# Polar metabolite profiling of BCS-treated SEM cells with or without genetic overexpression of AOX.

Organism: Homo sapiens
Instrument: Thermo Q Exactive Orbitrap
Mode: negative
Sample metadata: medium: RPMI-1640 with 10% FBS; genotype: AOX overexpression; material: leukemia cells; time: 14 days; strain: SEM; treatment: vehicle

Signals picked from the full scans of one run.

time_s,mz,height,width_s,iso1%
174,144.030,1.2e5,18,-
174,153.979,7.4e4,14,-
174,253.217,6.6e4,5,-
174,230.986,6.3e4,5,-
174,486.924,6.2e4,5,-
174,195.030,5.9e4,11,-
175,468.953,1.3e6,38,-
175,224.977,9.2e5,56,-
175,133.994,2.9e5,66,-
175,102.002,2.2e5,9,-
175,179.058,1.7e5,6,-
175,121.983,1.3e5,33,-
175,244.946,1.3e5,15,-
175,88.004,1.2e5,78,-
175,178.051,1.0e5,18,-
175,163.051,7.2e4,9,-
175,100.985,6.9e4,26,-
175,211.072,6.8e4,6,-
175,133.016,6.8e4,6,-
175,241.119,6.7e4,11,-
175,228.205,6.2e4,15,-
176,448.968,1.1e6,54,-
176,447.036,7.0e4,50,-
177,190.054,2.5e5,24,-
177,470.949,1.1e5,34,-
177,408.004,8.3e4,22,-
177,194.005,7.8e4,11,-
177,223.134,6.8e4,5,-
177,588.050,6.2e4,5,-
178,446.907,6.4e4,48,-
178,179.000,5.2e5,51,-
178,100.040,4.8e5,9,-
178,149.000,3.1e5,27,-
178,135.002,1.6e5,63,-
178,484.926,1.4e5,29,-
178,130.017,1.1e5,56,-
178,96.999,6.7e4,18,-
180,353.049,7.3e5,15,27
180,442.932,4.4e5,27,-
180,368.965,3.4e5,15,18
180,87.009,3.3e5,17,-
180,116.035,2.0e5,12,-
180,205.160,1.8e5,39,-
180,500.920,1.5e5,24,-
180,223.980,1.4e5,51,-
180,149.042,1.2e5,8,-
180,137.997,1.1e5,38,-
180,590.959,1.0e5,5,-
180,163.985,8.9e4,24,-
180,146.025,8.6e4,18,-
180,408.997,6.0e4,11,-
181,98.025,1.5e5,20,-
181,222.993,1.1e5,8,-
181,118.041,1.1e5,32,-
181,444.928,1.0e5,12,-
181,179.976,9.5e4,17,-
181,123.902,9.1e4,21,-
181,200.173,8.4e4,14,-
181,137.940,7.8e4,18,-
181,524.948,7.5e4,8,-
181,138.990,7.0e4,11,-
181,166.040,6.9e4,11,-
183,178.984,4.9e5,12,-
183,198.990,3.8e5,20,-
183,533.991,3.2e5,28,27
183,179.003,2.2e5,27,-
183,145.051,1.4e5,77,-
183,96.970,1.3e5,18,-
183,133.087,1.3e5,21,-
183,150.998,1.1e5,44,-
183,151.000,1.0e5,34,-
183,339.029,9.8e4,17,-
183,443.934,9.5e4,20,-
183,183.102,8.1e4,11,-
183,221.082,6.7e4,9,-
183,212.002,6.6e4,21,-
183,284.956,6.5e4,6,-
183,154.014,6.0e4,6,-
184,122.995,4.3e5,63,-
184,407.001,3.5e5,24,-
184,148.989,2.4e5,9,-
184,199.982,1.9e5,17,-
184,187.098,1.1e5,29,-
184,522.853,9.1e4,20,-
184,133.017,7.9e4,15,-
184,103.040,7.4e4,36,-
184,325.014,6.2e4,5,-
185,521.991,4.9e5,20,-
186,149.000,2.9e5,27,-
186,149.994,2.9e5,62,-
186,147.030,2.2e5,100,-
186,348.978,1.5e5,12,-
186,346.980,1.1e5,12,14
186,371.017,1.1e5,17,-
186,121.041,1.1e5,14,-
186,141.092,1.0e5,11,-
186,155.071,1.0e5,8,-
186,220.147,6.2e4,12,-
187,370.972,8.0e4,12,-
187,397.947,9.7e5,25,-
